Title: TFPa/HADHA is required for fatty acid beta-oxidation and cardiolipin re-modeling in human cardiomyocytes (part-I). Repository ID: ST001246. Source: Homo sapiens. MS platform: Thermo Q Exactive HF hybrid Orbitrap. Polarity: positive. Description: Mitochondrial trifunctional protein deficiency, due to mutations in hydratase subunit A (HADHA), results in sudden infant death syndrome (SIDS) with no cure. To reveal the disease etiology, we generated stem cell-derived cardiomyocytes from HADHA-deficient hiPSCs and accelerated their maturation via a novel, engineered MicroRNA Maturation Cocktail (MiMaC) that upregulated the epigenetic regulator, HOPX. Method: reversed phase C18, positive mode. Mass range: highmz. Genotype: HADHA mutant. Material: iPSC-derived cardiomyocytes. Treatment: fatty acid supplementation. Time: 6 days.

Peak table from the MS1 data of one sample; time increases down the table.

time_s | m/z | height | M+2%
343 | 1530.604 | 7.1e4 | -
343 | 1507.616 | 6.7e4 | -
343 | 1581.611 | 6.5e4 | -
343 | 1888.869 | 5.8e4 | -
343 | 1444.079 | 5.0e4 | -
343 | 1586.616 | 5.0e4 | -
343 | 1989.364 | 3.3e5 | 65
343 | 1632.231 | 2.4e5 | 103
343 | 1600.223 | 2.2e5 | -
343 | 1887.375 | 1.3e5 | 63
343 | 1900.388 | 1.2e5 | -
343 | 1903.898 | 1.2e5 | 84
343 | 1957.899 | 1.1e5 | -
343 | 1928.401 | 1.1e5 | 109
343 | 1908.403 | 1.1e5 | -
343 | 1885.867 | 1.0e5 | -
343 | 1938.903 | 1.0e5 | -
343 | 1289.085 | 1.0e5 | -
343 | 1576.181 | 9.2e4 | -
343 | 1944.396 | 9.0e4 | -
343 | 1950.401 | 8.8e4 | -
343 | 1908.895 | 8.8e4 | -
343 | 1543.614 | 8.6e4 | -
343 | 1922.393 | 8.4e4 | -
343 | 1951.899 | 8.0e4 | -
343 | 1564.622 | 7.7e4 | -
343 | 1965.897 | 7.0e4 | -
343 | 1510.603 | 6.8e4 | -
343 | 1881.875 | 6.5e4 | -
343 | 1516.628 | 6.0e4 | -
344 | 1501.076 | 2.8e5 | -
344 | 1517.100 | 2.0e5 | -
344 | 1551.160 | 1.6e5 | -
344 | 1899.892 | 1.3e5 | -
344 | 1963.351 | 1.1e5 | 89
344 | 1941.900 | 1.1e5 | 81
344 | 1953.898 | 1.1e5 | -
344 | 1550.081 | 9.6e4 | -
344 | 1945.909 | 9.2e4 | 99
344 | 1918.890 | 9.0e4 | -
344 | 1893.377 | 8.0e4 | -
344 | 1879.380 | 7.5e4 | -
344 | 1519.604 | 7.4e4 | -
344 | 1901.891 | 7.3e4 | -
344 | 1568.620 | 6.5e4 | -
344 | 1897.399 | 6.3e4 | -
344 | 1509.196 | 6.2e4 | -
344 | 1608.120 | 1.8e5 | -
344 | 1677.180 | 9.1e4 | -
344 | 1895.885 | 7.9e4 | -
344 | 1475.062 | 7.8e4 | -
344 | 1592.098 | 7.6e4 | -
344 | 1967.894 | 7.2e4 | -
344 | 1971.901 | 6.8e4 | -
344 | 1977.895 | 6.2e4 | -
345 | 1654.201 | 2.2e5 | 65
345 | 1985.405 | 6.2e4 | -
345 | 1973.900 | 6.1e4 | -
345 | 1618.127 | 3.2e5 | -
345 | 1502.171 | 1.3e5 | -
345 | 1931.400 | 7.7e4 | -
345 | 1962.908 | 6.5e4 | -
345 | 1566.627 | 6.4e4 | -
345 | 1932.885 | 6.2e4 | -
345 | 1573.626 | 4.2e4 | -
345 | 1998.394 | 4.1e4 | -
346 | 1500.078 | 2.3e5 | -
346 | 1640.106 | 1.2e5 | -
346 | 1966.890 | 6.7e4 | -
346 | 1964.896 | 6.1e4 | -
346 | 1960.384 | 6.1e4 | -
346 | 1980.897 | 6.0e4 | -
346 | 1659.150 | 5.7e4 | -
346 | 1975.395 | 5.7e4 | -
346 | 1964.390 | 5.6e4 | -
346 | 1577.624 | 5.5e4 | -
346 | 1527.602 | 5.0e4 | -
346 | 1558.602 | 5.0e4 | -
346 | 1997.895 | 3.8e4 | -
346 | 1955.893 | 7.8e4 | -
346 | 1969.387 | 6.1e4 | -
346 | 1975.885 | 5.8e4 | -
346 | 1989.898 | 5.7e4 | -
346 | 1587.624 | 5.3e4 | -
346 | 1978.397 | 5.0e4 | -
346 | 1534.604 | 4.4e4 | -
346 | 1563.637 | 4.2e4 | -
346 | 1680.217 | 4.0e4 | -
346 | 1996.387 | 3.3e4 | -
347 | 1554.111 | 1.4e5 | -
347 | 1632.133 | 1.3e5 | 104
347 | 1706.157 | 1.2e5 | 58
347 | 1488.141 | 1.2e5 | -
347 | 1587.240 | 1.0e5 | -
347 | 1636.152 | 9.7e4 | -
347 | 1644.144 | 8.0e4 | -
347 | 1579.622 | 7.4e4 | -
347 | 1989.402 | 7.4e4 | -
347 | 1582.610 | 7.2e4 | -
347 | 1968.895 | 6.7e4 | -
347 | 1966.386 | 6.7e4 | -
347 | 1590.615 | 6.2e4 | -
347 | 1971.412 | 5.4e4 | -
347 | 1728.138 | 5.3e4 | -
347 | 1951.383 | 5.2e4 | -
347 | 1539.600 | 5.1e4 | -
347 | 1986.893 | 5.0e4 | -
347 | 1982.398 | 4.8e4 | -
347 | 1403.066 | 4.6e4 | -
347 | 1616.620 | 4.6e4 | -
347 | 1612.622 | 4.5e4 | -
347 | 1537.617 | 4.5e4 | -
347 | 1585.616 | 4.2e4 | -
347 | 1599.101 | 3.9e4 | -
347 | 1570.614 | 3.6e4 | -
347 | 1626.625 | 3.4e4 | -
347 | 1596.612 | 3.4e4 | -
347 | 1956.382 | 6.4e4 | -
347 | 1974.906 | 6.3e4 | -
347 | 1572.612 | 4.7e4 | -
347 | 1992.906 | 4.6e4 | -
347 | 1662.081 | 4.6e4 | -
347 | 1901.875 | 4.3e4 | -
347 | 1555.617 | 4.2e4 | -
347 | 1548.607 | 4.1e4 | -
347 | 1601.625 | 3.9e4 | -
347 | 1557.125 | 9.8e4 | -
347 | 1580.106 | 6.9e4 | -
347 | 1603.614 | 3.7e4 | -
347 | 1987.376 | 3.4e4 | -
348 | 1422.127 | 1.8e5 | 43
348 | 1638.096 | 1.7e5 | -
348 | 1642.136 | 1.5e5 | -
348 | 1549.075 | 1.1e5 | -
348 | 1489.146 | 9.9e4 | -
348 | 1444.108 | 7.3e4 | -
348 | 1559.117 | 6.8e4 | -
348 | 1574.076 | 6.6e4 | -
348 | 1979.892 | 6.0e4 | -
348 | 1592.617 | 5.9e4 | -
348 | 1988.879 | 5.8e4 | -
348 | 1958.383 | 5.7e4 | -
348 | 1969.879 | 5.6e4 | -
348 | 1625.631 | 5.3e4 | -
348 | 1577.101 | 5.2e4 | -
348 | 1972.896 | 5.2e4 | -
348 | 1976.878 | 4.8e4 | -
348 | 1536.615 | 4.5e4 | -
348 | 1589.611 | 3.9e4 | -
348 | 1638.612 | 3.7e4 | -
348 | 1990.887 | 3.6e4 | -
348 | 1552.096 | 2.3e5 | -
348 | 1544.226 | 1.9e5 | -
348 | 1676.265 | 1.1e5 | 56
348 | 1540.066 | 7.8e4 | -
348 | 1551.082 | 7.7e4 | -
348 | 1617.216 | 6.8e4 | -
348 | 1660.077 | 6.2e4 | -
348 | 1665.125 | 5.7e4 | -
348 | 1980.395 | 5.4e4 | -
348 | 1954.881 | 4.7e4 | -
348 | 1984.872 | 4.6e4 | -
348 | 1969.902 | 4.6e4 | -
348 | 1948.888 | 4.4e4 | -
348 | 1627.119 | 4.0e4 | -
348 | 1571.057 | 4.6e4 | -
348 | 1910.872 | 3.9e4 | -
348 | 1983.398 | 3.9e4 | -
349 | 1598.157 | 7.1e4 | -
349 | 1576.190 | 4.9e4 | -
349 | 1997.381 | 4.1e4 | -
349 | 1917.873 | 4.0e4 | -
349 | 1550.179 | 2.9e5 | 23
349 | 1320.117 | 2.6e5 | 37
349 | 1450.056 | 2.2e5 | -
349 | 1610.248 | 2.2e5 | -
349 | 1634.245 | 1.7e5 | 64
349 | 1548.074 | 1.2e5 | -
349 | 1635.142 | 1.1e5 | -
349 | 1541.083 | 1.1e5 | -
349 | 1383.849 | 1.0e5 | 44
349 | 1386.127 | 9.5e4 | -
349 | 1555.110 | 9.0e4 | -
349 | 1352.046 | 7.2e4 | -
349 | 1661.079 | 6.6e4 | -
349 | 1307.816 | 6.5e4 | -
349 | 1472.038 | 6.2e4 | 64
349 | 1445.112 | 6.1e4 | -
349 | 1576.085 | 5.4e4 | -
349 | 1304.087 | 5.4e4 | 68
349 | 1942.874 | 5.4e4 | -
349 | 1602.603 | 5.3e4 | -
349 | 1931.375 | 5.3e4 | -
349 | 1333.833 | 5.1e4 | -
349 | 1664.118 | 5.1e4 | -
349 | 1552.601 | 5.0e4 | -
349 | 1562.057 | 4.8e4 | -
349 | 1582.088 | 4.7e4 | -
349 | 1933.372 | 4.5e4 | -
349 | 1557.595 | 4.5e4 | -
